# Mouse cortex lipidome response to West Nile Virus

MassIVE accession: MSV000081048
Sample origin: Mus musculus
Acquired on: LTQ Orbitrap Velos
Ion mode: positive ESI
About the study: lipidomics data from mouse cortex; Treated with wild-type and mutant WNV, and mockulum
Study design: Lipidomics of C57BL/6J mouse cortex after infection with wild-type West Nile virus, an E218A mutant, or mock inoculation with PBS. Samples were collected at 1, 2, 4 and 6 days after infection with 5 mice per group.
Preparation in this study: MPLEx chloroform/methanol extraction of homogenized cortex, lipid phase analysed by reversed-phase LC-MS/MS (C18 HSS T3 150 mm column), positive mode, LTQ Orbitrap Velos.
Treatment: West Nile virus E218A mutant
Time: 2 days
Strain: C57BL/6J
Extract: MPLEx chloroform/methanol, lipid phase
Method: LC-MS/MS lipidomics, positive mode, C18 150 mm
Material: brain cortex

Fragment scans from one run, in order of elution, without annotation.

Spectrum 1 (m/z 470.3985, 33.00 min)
97.0613:3.4
122.9685:5.1
186.0907:3.8
251.2251:7.9
252.2428:11.1
270.3050:9.2
273.0605:3.5
313.1767:8.0
320.1056:3.6
323.1486:4.2
327.1778:4.0
340.3163:5.4
361.9611:10.2
367.9011:6.9
371.3007:6.6
384.7587:16.8
389.3323:5.3
392.2439:5.5
402.0202:4.2
407.3899:14.1
410.0074:7.5
410.6640:3.3
412.3079:23.2
425.3454:48.8
434.3412:5.7
452.4797:100.0
453.2563:51.4
461.7709:25.5

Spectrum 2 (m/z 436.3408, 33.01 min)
97.0645:5.0
98.9841:100.0
106.8625:7.8
111.9343:6.1
125.8859:5.5
128.9527:7.9
149.0229:49.1
154.1224:13.1
155.8976:8.0
167.0327:6.6
171.1486:19.8
175.0134:5.4
189.2053:7.1
194.0749:5.8
210.9506:9.0
225.9229:5.9
228.2657:6.4
259.9688:6.4
311.7675:7.0
350.1073:6.5
383.9429:5.7

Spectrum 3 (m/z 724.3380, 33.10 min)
223.0752:8.6
300.1909:7.3
335.3225:5.9
341.0496:6.9
365.2454:5.4
397.2532:10.4
461.4877:9.2
476.9726:5.4
530.0997:5.6
539.5439:5.8
582.6005:13.0
583.4825:21.3
588.7892:6.1
600.6128:7.9
604.7100:7.9
625.5212:100.0
626.4814:64.6
639.2487:6.4
642.2057:5.5
643.7551:5.9
652.5337:5.4
665.3527:8.7
666.5143:10.0
668.5487:9.2
681.8109:5.9
687.6024:10.2
706.3738:83.4
707.3394:25.4

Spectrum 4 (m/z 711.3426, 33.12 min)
361.4293:22.4
419.3870:26.3
461.7398:25.5
509.4757:27.9
560.9891:24.5
564.6394:27.1
567.4565:21.2
571.6426:29.8
586.7876:24.1
590.3794:48.4
591.6948:54.0
612.4922:53.2
613.4433:70.1
617.2861:20.4
626.2845:52.4
646.9995:24.7
650.6132:22.1
652.8470:100.0
654.4314:43.2
663.5706:44.3
666.4475:97.0
667.4408:27.7
668.1476:34.0
677.1364:23.7
692.5159:35.4
693.5917:60.1
694.3458:23.5
700.4978:25.2

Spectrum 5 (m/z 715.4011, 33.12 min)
547.2160:17.1
603.2779:100.0
659.3407:25.3
660.3446:2.1
715.4033:97.1

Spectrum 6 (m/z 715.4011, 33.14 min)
603.3630:11.5
659.3112:100.0
660.1119:2.0
715.4105:65.7

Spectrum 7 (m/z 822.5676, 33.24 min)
184.0712:9.4
392.3342:4.6
431.2228:7.0
437.1691:2.9
496.2115:2.3
554.3440:2.0
556.4253:2.5
604.1525:4.2
637.7067:2.9
663.0223:3.0
663.6755:3.9
681.5872:28.9
699.5652:7.4
724.4451:2.4
743.5028:3.7
761.5253:9.8
763.5212:11.7
778.7537:7.2
779.6249:21.9
786.3334:7.0
803.5807:2.0
804.6176:100.0
805.3455:5.5

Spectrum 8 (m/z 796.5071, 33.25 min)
93.0698:3.1
105.0701:3.8
106.8639:2.2
107.0492:4.6
117.0687:3.0
119.0854:2.5
124.9994:5.4
129.0539:3.6
146.9810:7.2
177.1279:2.2
183.1004:4.3
184.0730:100.0
206.0742:3.3
266.2838:52.2
281.7571:2.2
284.2955:2.9
315.1946:3.1
364.2603:27.0
567.0535:2.4
591.0177:2.0
612.1359:2.7
613.4800:23.0
748.3859:3.0

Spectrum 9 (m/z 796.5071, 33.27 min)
184.0051:15.4
266.2721:3.5
284.3389:4.6
364.3098:23.9
423.2287:4.5
433.4271:8.1
473.4684:3.7
503.1464:3.4
530.2713:3.2
544.6765:4.4
562.2376:4.8
574.4779:15.3
580.5164:3.9
598.4979:16.0
613.4835:24.8
653.6948:3.7
655.5624:31.9
673.4685:10.4
719.6499:3.2
722.6299:6.4
737.5249:100.0
744.6378:4.0
753.5537:16.3
760.4966:14.4
778.5037:68.7
779.2357:5.3
780.0731:3.3
787.9113:3.4

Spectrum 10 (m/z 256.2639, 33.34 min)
72.0422:3.2
97.1045:3.0
102.0858:17.3
109.1255:10.6
114.0825:4.2
116.1125:17.6
121.0871:5.1
123.1564:4.7
141.1062:2.5
158.1101:18.4
164.1545:9.0
171.0606:3.5
173.1125:4.1
181.2162:4.4
192.1727:12.4
196.1595:21.2
197.2246:18.1
198.2378:9.3
199.0233:3.8
200.0880:5.7
200.8661:5.4
210.2685:9.3
214.1289:7.5
220.2177:6.8
225.2766:4.9
227.2071:10.8
238.2295:100.0
239.0909:49.7

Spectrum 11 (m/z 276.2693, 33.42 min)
159.0125:11.2
234.0436:57.1
259.6640:100.0

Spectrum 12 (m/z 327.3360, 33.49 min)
98.9842:100.0
105.0332:3.7
109.1016:4.5
128.9533:7.9
152.0605:4.5
153.0698:26.2
164.9204:13.1
171.0806:5.8
174.9922:8.2
184.8883:5.3
215.0245:6.0
215.0705:5.1
228.0935:5.7
229.1012:7.4
233.0359:42.4
251.0466:19.6
309.0683:5.0

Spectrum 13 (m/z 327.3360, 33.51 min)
133.1262:3.9
169.2000:3.7
175.0361:9.5
177.1643:3.5
211.2041:2.8
221.1310:2.3
227.1161:2.3
239.2418:3.2
250.9507:100.0
253.2325:3.9
255.1712:2.5
257.2434:3.0
263.2461:8.3
265.2645:3.6
267.1030:11.6
268.3337:2.5
281.2263:31.9
283.1826:3.8
285.1065:5.2
291.1859:3.4
295.2278:2.9
299.2945:6.0
309.2884:15.6
310.3206:5.1

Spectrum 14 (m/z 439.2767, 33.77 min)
219.1743:13.1
221.1105:100.0
439.2771:23.4

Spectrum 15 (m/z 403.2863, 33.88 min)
170.0148:10.1
198.1205:3.4
200.1613:2.7
205.9747:26.7
264.2319:3.9
320.1743:49.0
384.3030:8.1
385.3359:3.2
386.2112:100.0
386.8890:3.9

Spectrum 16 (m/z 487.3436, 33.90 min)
206.0241:3.7
208.0182:6.9
348.3347:34.3
349.4294:2.2
386.2266:9.1
404.2713:26.2
469.3317:69.3
470.3184:100.0
471.3368:9.0

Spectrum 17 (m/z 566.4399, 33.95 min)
299.2907:5.2
357.2483:2.4
361.3383:2.2
366.4325:3.5
367.2875:2.1
369.3077:59.0
371.9726:2.7
392.2954:2.9
425.3033:17.7
448.2003:3.5
458.3519:2.6
475.4285:2.1
477.2187:2.4
478.1205:2.1
481.0528:6.6
481.9178:3.4
497.4177:2.8
503.2737:3.8
506.7919:2.2
508.3727:3.2
509.2229:14.3
521.5936:6.0
523.4269:2.1
530.3276:2.6
531.3624:2.8
546.2777:2.5
548.1897:15.2
549.4464:100.0

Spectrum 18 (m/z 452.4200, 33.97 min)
151.1266:7.9
174.0468:29.9
211.1903:6.4
218.0450:7.4
224.2556:6.7
243.2644:7.5
263.0977:7.9
264.2953:9.6
282.1371:9.2
317.1951:20.1
356.1886:7.4
364.3159:11.6
365.2557:8.6
366.9830:39.0
370.1435:9.1
389.2812:32.0
392.4273:28.3
394.6866:9.9
406.1864:21.6
407.3155:70.4
408.2333:6.9
408.9553:19.1
411.1539:19.4
417.3690:17.7
434.3445:69.5
435.3781:100.0
436.2497:7.4
443.6945:26.5

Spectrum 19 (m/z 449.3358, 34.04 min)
128.9529:10.5
155.0098:10.5
162.0258:7.0
213.0033:7.4
235.0810:36.6
252.2627:8.2
286.1297:7.8
335.1074:7.4
350.2384:10.5
371.8199:7.0
431.3002:100.0
442.4652:6.9

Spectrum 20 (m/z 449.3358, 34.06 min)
235.0641:3.8
261.2071:2.5
288.1931:2.2
307.2872:3.5
343.3293:2.6
388.9355:10.3
413.9141:2.6
431.2791:100.0
432.0659:10.1
433.2162:2.5
439.8734:2.7

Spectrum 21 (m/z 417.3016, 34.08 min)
170.0485:10.0
206.0229:24.2
212.1929:3.5
214.2250:2.5
334.2316:53.0
399.2995:2.5
400.2913:100.0
401.3168:3.2
417.3033:18.1

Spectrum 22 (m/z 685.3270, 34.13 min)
340.9709:17.7
342.0839:5.7
355.0472:19.6
356.0140:16.8
358.7713:3.8
370.4336:3.5
429.1155:42.9
430.0982:100.0
437.2347:7.0
495.3689:4.3
511.3547:5.6
550.4395:5.3
564.7244:7.6
565.6688:4.2
587.3726:4.1
611.2930:3.4
622.3463:9.9
627.2970:12.9
629.6143:3.7
631.5251:5.6
641.1702:9.9
642.4120:6.0
652.2819:5.0
653.3176:4.6
666.6591:7.4
667.5624:13.1
668.3792:25.4
676.8579:6.3

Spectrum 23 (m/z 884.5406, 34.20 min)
267.1758:3.1
285.2354:2.6
341.3199:16.3
602.2550:2.3
625.4846:100.0
700.5541:5.0
797.6287:2.1
798.5493:13.7
867.6475:12.0
868.7994:3.1

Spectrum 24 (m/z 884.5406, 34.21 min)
121.8431:4.5
184.0731:67.4
185.0762:8.9
217.1102:4.7
341.3031:13.7
383.9105:5.8
391.7076:5.2
421.1961:7.7
465.2377:7.0
513.2433:6.9
525.3465:5.2
529.5012:5.1
534.4536:7.2
554.7873:5.0
558.2632:5.2
577.0429:5.8
600.2223:9.9
640.1265:5.2
653.9301:5.7
671.1118:5.4
776.2444:4.8
797.5038:100.0
805.1599:5.8
809.9420:5.2
812.6736:5.4

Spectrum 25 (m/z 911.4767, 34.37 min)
124.9373:24.8
142.9477:11.4
176.9921:11.4
198.9739:11.9
373.2109:9.8
425.2652:2.5
509.2035:100.0
527.2134:60.9
583.2395:10.1
911.4791:57.7

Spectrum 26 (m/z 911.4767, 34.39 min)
509.1912:90.3
510.1670:13.0
527.2653:3.9
893.4871:2.4
911.4821:100.0

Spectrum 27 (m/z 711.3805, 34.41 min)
210.1118:14.9
219.2174:36.4
345.3270:19.1
371.1285:16.1
406.1691:23.3
415.0146:19.5
455.3189:25.0
470.2580:41.5
482.2527:23.5
489.2446:12.8
521.3393:14.0
528.1568:13.3
530.5948:13.8
555.6135:20.3
591.6558:28.3
607.6166:20.6
611.3746:18.0
612.3908:22.6
613.6730:77.8
621.6249:13.6
637.2628:45.6
647.6697:13.5
653.2438:53.1
666.2446:38.4
667.2053:26.5
692.8180:21.2
693.5676:100.0
694.4965:31.8

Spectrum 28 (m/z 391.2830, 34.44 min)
71.0858:9.6
113.0802:28.2
148.9383:87.9
166.9551:24.8
260.2433:3.1
261.0715:21.6
279.0936:100.0

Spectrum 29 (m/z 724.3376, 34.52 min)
359.2217:5.5
364.2175:4.7
501.4612:4.8
509.2605:4.8
552.3658:4.6
555.9663:6.6
557.3040:9.3
575.6675:4.5
582.5872:6.6
583.4736:12.3
603.6465:6.2
625.5858:100.0
626.5918:58.4
631.6885:5.0
641.1752:6.7
649.5487:9.2
657.9569:9.0
663.4857:4.7
678.5282:4.2
681.1741:6.2
683.2239:8.0
685.7516:10.8
694.2706:11.6
695.3383:5.0
705.5669:11.9
706.5225:50.5
707.4933:13.4
719.1926:9.2

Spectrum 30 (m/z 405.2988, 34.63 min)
141.1357:26.0
148.9940:40.2
149.9605:5.5
159.9900:5.0
161.0774:5.2
205.0906:6.0
233.1707:17.5
247.2085:43.4
259.2863:4.8
261.1850:7.1
275.1562:21.1
279.2373:6.9
283.0232:5.6
285.1959:7.5
287.1725:6.0
289.1946:45.1
293.3419:17.3
307.2244:10.8
317.2925:6.9
319.9356:12.1
341.8792:5.3
345.2249:23.1
347.2788:8.2
349.2803:8.5
369.1839:10.1
371.1853:5.2
387.3312:100.0
388.3246:34.4
